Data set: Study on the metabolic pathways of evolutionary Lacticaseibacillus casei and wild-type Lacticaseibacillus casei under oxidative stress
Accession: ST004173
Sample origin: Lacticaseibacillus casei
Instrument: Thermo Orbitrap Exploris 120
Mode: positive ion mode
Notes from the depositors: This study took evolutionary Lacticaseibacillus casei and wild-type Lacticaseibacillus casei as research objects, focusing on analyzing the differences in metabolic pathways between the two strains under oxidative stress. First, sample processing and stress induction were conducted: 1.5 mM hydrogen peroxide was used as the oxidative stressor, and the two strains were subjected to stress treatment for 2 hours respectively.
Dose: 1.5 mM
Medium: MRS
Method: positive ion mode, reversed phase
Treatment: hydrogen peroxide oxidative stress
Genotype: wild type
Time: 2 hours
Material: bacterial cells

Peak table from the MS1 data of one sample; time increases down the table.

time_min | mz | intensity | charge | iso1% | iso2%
3.75 | 395.2263 | 5.8e6 | 2 | 46 | -
3.75 | 494.7983 | 5.6e6 | - | - | -
3.75 | 577.3461 | 5.0e6 | - | - | -
3.75 | 525.3249 | 4.0e6 | 2 | 52 | -
3.75 | 87.1660 | 3.1e6 | - | - | -
3.75 | 487.2885 | 2.5e6 | - | - | -
3.75 | 711.3776 | 2.5e6 | - | - | -
3.75 | 453.2047 | 2.4e6 | - | - | -
3.75 | 429.2931 | 2.3e6 | - | - | -
3.75 | 601.8446 | 2.2e6 | - | - | -
3.75 | 851.4845 | 1.3e7 | 1 | 29 | -
3.75 | 812.5230 | 1.0e7 | 1 | 41 | -
3.75 | 608.3852 | 8.2e6 | - | - | -
3.75 | 516.8116 | 7.9e6 | 2 | 57 | -
3.75 | 622.3219 | 7.0e6 | 1 | 43 | -
3.75 | 437.2370 | 5.9e6 | 2 | 59 | -
3.75 | 896.5439 | 4.1e6 | 1 | 52 | -
3.75 | 873.4667 | 3.8e6 | 1 | 42 | -
3.75 | 617.3033 | 3.5e6 | 2 | 61 | -
3.75 | 496.2766 | 3.5e6 | 1 | 48 | -
3.76 | 194.0811 | 7.7e6 | - | - | -
3.76 | 600.3333 | 6.9e6 | 2 | 56 | -
3.76 | 608.8471 | 9.8e6 | 2 | 69 | -
3.76 | 265.0971 | 5.0e6 | - | - | -
3.76 | 333.7171 | 3.9e6 | 2 | 31 | -
3.76 | 639.3166 | 3.6e6 | 2 | 69 | -
3.76 | 615.7986 | 3.6e6 | 2 | 104 | -
3.77 | 649.4014 | 1.5e7 | - | - | -
3.77 | 437.2908 | 1.5e7 | 2 | 51 | -
3.77 | 750.4483 | 1.5e7 | 1 | 42 | -
3.77 | 325.2039 | 1.4e7 | 2 | 27 | -
3.77 | 630.8605 | 1.2e7 | 2 | 67 | -
3.77 | 513.2873 | 9.2e6 | 2 | 71 | -
3.77 | 428.7773 | 8.4e6 | 2 | 39 | -
3.77 | 622.3497 | 8.2e6 | 2 | 66 | -
3.77 | 425.7528 | 7.0e6 | - | - | -
3.77 | 547.3369 | 6.9e6 | 2 | 44 | -
3.77 | 694.4588 | 5.4e6 | 1 | 40 | -
3.77 | 833.4724 | 3.4e6 | 1 | 46 | -
3.77 | 504.3377 | 3.3e6 | - | - | -
3.77 | 778.4799 | 2.3e6 | - | - | -
3.77 | 755.4042 | 2.2e6 | - | - | -
3.77 | 479.3024 | 9.8e6 | 2 | 63 | -
3.77 | 811.4898 | 9.4e6 | 1 | 34 | -
3.77 | 467.7631 | 7.8e6 | 2 | 41 | -
3.77 | 375.7276 | 7.5e6 | 2 | 44 | -
3.77 | 733.4218 | 6.7e6 | 1 | 42 | -
3.77 | 895.5104 | 6.3e6 | 1 | 39 | -
3.77 | 856.5482 | 6.2e6 | 1 | 33 | -
3.77 | 70.3744 | 6.0e6 | - | - | -
3.77 | 459.2500 | 5.3e6 | 2 | 44 | -
3.77 | 417.2394 | 5.1e6 | 2 | 40 | -
3.77 | 638.3145 | 5.0e6 | 2 | 41 | -
3.77 | 671.3819 | 5.0e6 | - | - | -
3.77 | 473.2757 | 4.2e6 | - | - | -
3.77 | 645.8703 | 2.8e6 | - | - | -
3.77 | 653.3395 | 2.7e6 | - | - | -
3.77 | 940.5691 | 2.6e6 | 1 | 56 | -
3.78 | 530.8130 | 1.4e7 | - | - | -
3.78 | 538.8248 | 1.1e7 | 2 | 43 | -
3.78 | 660.3276 | 4.8e6 | 2 | 55 | -
3.78 | 637.8123 | 4.0e6 | 1 | 52 | 62
3.78 | 284.1394 | 2.2e6 | - | - | -
3.78 | 72.8203 | 3.5e6 | - | - | -
3.78 | 652.8736 | 1.3e7 | 2 | 66 | -
3.78 | 70.3746 | 1.2e7 | - | - | -
3.78 | 644.3604 | 8.0e6 | 2 | 51 | -
3.78 | 70.4303 | 7.2e6 | - | - | -
3.78 | 447.7661 | 5.2e6 | - | - | -
3.78 | 661.3295 | 4.0e6 | 2 | 51 | -
3.78 | 548.3638 | 3.5e6 | - | - | -
3.78 | 71.3763 | 2.8e6 | - | - | -
3.78 | 917.4919 | 2.6e6 | - | - | -
3.78 | 898.0142 | 2.3e6 | 2 | 124 | -
3.78 | 72.3222 | 2.2e6 | - | - | -
3.79 | 560.8378 | 1.5e7 | 2 | 49 | -
3.79 | 459.3047 | 1.1e7 | 2 | 49 | -
3.79 | 397.7408 | 9.7e6 | 2 | 40 | -
3.79 | 569.3515 | 8.4e6 | 2 | 60 | -
3.79 | 794.4744 | 8.2e6 | 1 | 42 | -
3.79 | 693.4284 | 7.9e6 | - | - | -
3.79 | 956.5635 | 7.9e6 | 1 | 44 | -
3.79 | 501.3144 | 7.6e6 | 2 | 38 | -
3.79 | 666.3729 | 6.5e6 | 2 | 71 | -
3.79 | 682.3410 | 6.0e6 | 2 | 42 | -
3.79 | 450.7909 | 5.8e6 | 2 | 49 | -
3.79 | 72.8761 | 5.8e6 | - | - | -
3.79 | 439.2530 | 4.8e6 | 2 | 36 | -
3.79 | 71.3205 | 4.7e6 | - | - | -
3.79 | 659.8258 | 4.6e6 | 1 | 57 | 44
3.79 | 364.2434 | 4.3e6 | - | - | -
3.79 | 489.7766 | 3.9e6 | - | - | -
3.79 | 492.8020 | 3.7e6 | - | - | -
3.79 | 855.5148 | 3.6e6 | - | - | -
3.79 | 73.7662 | 3.6e6 | - | - | -
3.79 | 738.4857 | 3.5e6 | - | - | -
3.79 | 72.2664 | 3.5e6 | - | - | -
3.79 | 900.5750 | 2.8e6 | - | - | -
3.79 | 571.8286 | 2.0e6 | - | - | -
3.79 | 877.4985 | 2.0e6 | - | - | -
